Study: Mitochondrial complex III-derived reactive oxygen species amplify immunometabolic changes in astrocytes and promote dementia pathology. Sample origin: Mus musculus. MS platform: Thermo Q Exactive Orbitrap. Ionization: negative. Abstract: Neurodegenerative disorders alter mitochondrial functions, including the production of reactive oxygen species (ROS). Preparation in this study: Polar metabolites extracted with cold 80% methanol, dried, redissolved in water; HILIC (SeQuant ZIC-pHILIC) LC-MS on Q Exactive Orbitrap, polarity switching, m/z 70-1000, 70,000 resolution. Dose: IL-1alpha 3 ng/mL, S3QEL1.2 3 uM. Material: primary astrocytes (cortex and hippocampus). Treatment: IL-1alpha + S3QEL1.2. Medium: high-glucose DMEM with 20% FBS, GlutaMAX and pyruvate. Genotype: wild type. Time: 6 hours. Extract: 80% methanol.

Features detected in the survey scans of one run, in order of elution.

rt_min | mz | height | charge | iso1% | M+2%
9.95 | 270.003 | 3.4e4 | - | - | -
9.97 | 360.130 | 4.1e5 | - | - | -
9.97 | 245.114 | 4.1e5 | - | - | -
9.97 | 311.109 | 4.0e5 | - | - | -
9.97 | 114.020 | 3.7e5 | - | - | -
9.97 | 283.113 | 2.4e5 | - | - | -
9.97 | 388.168 | 1.7e5 | - | - | -
9.97 | 157.037 | 1.3e5 | - | - | -
9.97 | 126.031 | 1.2e5 | - | - | -
9.97 | 346.126 | 1.2e5 | - | - | -
9.97 | 469.168 | 1.2e5 | - | - | -
9.97 | 162.041 | 1.1e5 | - | - | -
9.97 | 247.059 | 1.0e5 | - | - | -
9.97 | 167.046 | 7.3e4 | - | - | -
9.97 | 123.028 | 6.7e4 | - | - | -
9.97 | 283.068 | 6.2e4 | - | - | -
9.97 | 157.062 | 5.8e4 | - | - | -
9.97 | 250.093 | 5.3e4 | - | - | -
9.97 | 142.014 | 5.0e4 | - | - | -
9.97 | 150.056 | 2.9e4 | - | - | -
9.99 | 391.021 | 8.4e4 | - | - | -
9.99 | 177.078 | 6.3e4 | - | - | -
10.01 | 107.035 | 1.4e5 | - | - | -
10.01 | 173.082 | 5.2e4 | - | - | -
10.03 | 135.024 | 3.4e5 | - | - | -
10.03 | 271.102 | 2.8e5 | - | - | -
10.03 | 228.064 | 1.9e5 | - | - | -
10.03 | 342.119 | 1.7e5 | - | - | -
10.03 | 118.044 | 1.6e5 | - | - | -
10.03 | 154.111 | 1.2e5 | - | - | -
10.03 | 549.172 | 1.1e5 | - | - | -
10.03 | 95.025 | 1.1e5 | - | - | -
10.03 | 134.988 | 1.0e5 | - | - | -
10.03 | 399.131 | 9.9e4 | - | - | -
10.03 | 290.088 | 9.8e4 | - | - | -
10.03 | 417.187 | 9.8e4 | - | - | -
10.03 | 330.140 | 8.7e4 | - | - | -
10.03 | 255.072 | 8.5e4 | - | - | -
10.03 | 200.067 | 8.2e4 | - | - | -
10.03 | 179.042 | 7.4e4 | - | - | -
10.03 | 136.991 | 7.3e4 | - | - | -
10.03 | 130.015 | 4.4e4 | - | - | -
10.03 | 259.004 | 4.4e4 | - | - | -
10.03 | 503.142 | 3.5e4 | - | - | -
10.05 | 156.001 | 8.2e4 | - | - | -
10.07 | 411.165 | 4.0e5 | - | - | -
10.07 | 136.051 | 2.3e5 | - | - | -
10.07 | 635.253 | 1.8e5 | - | - | -
10.07 | 305.103 | 1.4e5 | - | - | -
10.07 | 202.083 | 1.3e5 | - | - | -
10.07 | 156.912 | 1.3e5 | - | - | -
10.07 | 366.151 | 8.6e4 | - | - | -
10.07 | 176.009 | 7.9e4 | - | - | -
10.07 | 370.112 | 6.5e4 | - | - | -
10.07 | 216.087 | 6.5e4 | - | - | -
10.07 | 119.031 | 6.3e4 | - | - | -
10.07 | 275.065 | 4.0e4 | - | - | -
10.09 | 309.131 | 4.2e5 | 1 | 8 | -
10.09 | 243.055 | 4.1e5 | 1 | 24 | -
10.09 | 73.029 | 3.9e5 | - | - | -
10.09 | 83.014 | 3.8e5 | - | - | -
10.09 | 300.039 | 3.8e5 | - | - | -
10.09 | 548.172 | 3.7e5 | - | - | -
10.09 | 99.009 | 3.6e5 | - | - | -
10.09 | 137.986 | 3.4e5 | - | - | -
10.09 | 295.102 | 3.1e5 | - | - | -
10.09 | 360.130 | 2.8e5 | - | - | -
10.09 | 259.091 | 2.5e5 | - | - | -
10.09 | 72.017 | 2.5e5 | - | - | -
10.09 | 555.202 | 2.3e5 | - | - | -
10.09 | 170.043 | 2.3e5 | - | - | -
10.09 | 147.030 | 2.0e5 | - | - | -
10.09 | 252.039 | 1.9e5 | - | - | -
10.09 | 319.099 | 1.9e5 | - | - | -
10.09 | 260.062 | 1.9e5 | - | - | -
10.09 | 558.214 | 1.8e5 | - | - | -
10.09 | 81.034 | 1.5e5 | - | - | -
10.09 | 74.530 | 1.5e5 | - | - | -
10.09 | 205.052 | 1.4e5 | - | - | -
10.09 | 230.052 | 1.4e5 | - | - | -
10.09 | 274.021 | 1.3e5 | - | - | -
10.09 | 250.021 | 1.3e5 | - | - | -
10.09 | 282.057 | 1.2e5 | - | - | -
10.09 | 139.015 | 1.2e5 | - | - | -
10.09 | 125.044 | 1.2e5 | - | - | -
10.09 | 355.111 | 1.1e5 | - | - | -
10.09 | 318.068 | 1.0e5 | - | - | -
10.09 | 94.030 | 9.7e4 | - | - | -
10.09 | 136.040 | 9.0e4 | - | - | -
10.09 | 342.140 | 8.9e4 | - | - | -
10.09 | 189.077 | 8.9e4 | - | - | -
10.09 | 476.127 | 8.8e4 | - | - | -
10.09 | 127.040 | 8.4e4 | - | - | -
10.09 | 216.027 | 8.1e4 | - | - | -
10.09 | 461.158 | 6.6e4 | - | - | -
10.09 | 93.046 | 4.1e4 | - | - | -
10.11 | 123.009 | 3.4e5 | - | - | -
10.11 | 121.039 | 1.3e5 | - | - | -
10.11 | 127.003 | 1.1e5 | - | - | -
10.11 | 365.051 | 1.0e5 | - | - | -
10.11 | 498.110 | 9.9e4 | - | - | -
10.11 | 71.050 | 3.6e4 | - | - | -
10.13 | 95.976 | 3.6e5 | - | - | -
10.13 | 88.988 | 9.2e4 | - | - | -
10.13 | 88.018 | 5.7e4 | - | - | -
10.15 | 86.025 | 1.2e5 | - | - | -
10.15 | 89.037 | 1.1e5 | - | - | -
10.17 | 119.048 | 3.7e5 | - | - | -
10.17 | 154.070 | 2.7e5 | - | - | -
10.17 | 269.088 | 2.2e5 | - | - | -
10.17 | 111.009 | 2.1e5 | - | - | -
10.17 | 466.167 | 1.9e5 | - | - | -
10.17 | 179.118 | 1.1e5 | - | - | -
10.17 | 119.030 | 1.1e5 | - | - | -
10.17 | 132.066 | 1.0e5 | - | - | -
10.17 | 237.062 | 9.6e4 | - | - | -
10.17 | 258.047 | 8.8e4 | - | - | -
10.17 | 124.051 | 8.5e4 | - | - | -
10.17 | 566.200 | 8.3e4 | - | - | -
10.17 | 171.103 | 7.6e4 | - | - | -
10.17 | 298.141 | 4.8e4 | - | - | -
10.19 | 152.996 | 4.3e5 | - | - | -
10.19 | 137.036 | 3.7e5 | - | - | -
10.19 | 170.997 | 2.7e5 | - | - | -
10.19 | 97.029 | 2.4e5 | - | - | -
10.19 | 241.081 | 2.2e5 | - | - | -
10.19 | 99.045 | 2.0e5 | - | - | -
10.19 | 89.027 | 1.9e5 | - | - | -
10.19 | 276.039 | 1.7e5 | - | - | -
10.19 | 176.044 | 1.7e5 | - | - | -
10.19 | 211.001 | 1.5e5 | - | - | -
10.19 | 549.173 | 1.4e5 | - | - | -
10.19 | 126.028 | 1.1e5 | - | - | -
10.19 | 103.004 | 1.1e5 | - | - | -
10.19 | 182.063 | 8.9e4 | - | - | -
10.19 | 89.028 | 7.7e4 | - | - | -
10.19 | 86.033 | 7.1e4 | - | - | -
10.19 | 145.039 | 7.1e4 | - | - | -
10.20 | 203.056 | 2.8e5 | - | - | -
10.20 | 167.013 | 1.5e5 | - | - | -
10.20 | 139.015 | 1.2e5 | - | - | -
10.20 | 342.065 | 7.6e4 | - | - | -
10.20 | 179.120 | 7.0e4 | - | - | -
10.20 | 320.092 | 6.6e4 | - | - | -
10.20 | 178.994 | 6.6e4 | - | - | -
10.20 | 215.092 | 5.8e4 | - | - | -
10.20 | 141.004 | 5.6e4 | - | - | -
10.20 | 359.036 | 5.6e4 | - | - | -
10.20 | 182.082 | 5.3e4 | - | - | -
10.20 | 215.067 | 4.8e4 | - | - | -
10.22 | 178.973 | 4.2e5 | - | - | -
10.22 | 159.030 | 2.0e5 | - | - | -
10.22 | 207.051 | 1.8e5 | - | - | -
10.22 | 153.017 | 7.9e4 | - | - | -
10.22 | 126.056 | 6.6e4 | - | - | -
10.22 | 232.065 | 6.5e4 | - | - | -
10.22 | 403.555 | 5.9e4 | - | - | -
10.22 | 196.061 | 3.9e4 | - | - | -
10.22 | 171.027 | 3.3e4 | - | - | -
10.24 | 133.014 | 4.0e5 | - | - | -
10.24 | 144.030 | 3.8e5 | - | - | -
10.24 | 283.029 | 3.8e5 | - | - | -
10.24 | 138.020 | 3.6e5 | - | - | -
10.24 | 161.056 | 3.2e5 | - | - | -
10.24 | 227.971 | 2.7e5 | - | - | -
10.24 | 347.084 | 2.6e5 | - | - | -
10.24 | 374.112 | 2.5e5 | - | - | -
10.24 | 353.089 | 2.0e5 | - | - | -
10.24 | 169.025 | 1.9e5 | - | - | -
10.24 | 140.035 | 1.9e5 | - | - | -
10.24 | 344.072 | 1.8e5 | - | - | -
10.24 | 187.109 | 1.8e5 | - | - | -
10.24 | 324.093 | 1.8e5 | - | - | -
10.24 | 278.981 | 1.7e5 | - | - | -
10.24 | 509.153 | 1.7e5 | - | - | -
10.24 | 159.066 | 1.7e5 | - | - | -
10.24 | 298.023 | 1.4e5 | - | - | -
10.24 | 223.020 | 1.4e5 | - | - | -
10.24 | 555.153 | 1.3e5 | - | - | -
10.24 | 322.090 | 1.3e5 | - | - | -
10.24 | 249.052 | 1.3e5 | - | - | -
10.24 | 261.058 | 1.3e5 | - | - | -
10.24 | 127.004 | 1.2e5 | - | - | -
10.24 | 182.032 | 1.2e5 | - | - | -
10.24 | 311.098 | 1.1e5 | - | - | -
10.24 | 124.015 | 1.0e5 | - | - | -
10.24 | 270.003 | 9.8e4 | - | - | -
10.24 | 202.026 | 9.4e4 | - | - | -
10.24 | 118.047 | 9.3e4 | - | - | -
10.24 | 260.980 | 9.0e4 | - | - | -
10.24 | 329.109 | 8.3e4 | - | - | -
10.24 | 309.061 | 8.2e4 | - | - | -
10.24 | 154.015 | 7.9e4 | - | - | -
10.24 | 258.982 | 7.8e4 | - | - | -
10.24 | 554.157 | 7.7e4 | - | - | -
10.24 | 100.040 | 7.5e4 | - | - | -
10.24 | 117.929 | 7.5e4 | - | - | -
10.24 | 136.040 | 7.4e4 | - | - | -
10.24 | 202.072 | 7.1e4 | - | - | -
10.24 | 123.902 | 7.1e4 | - | - | -
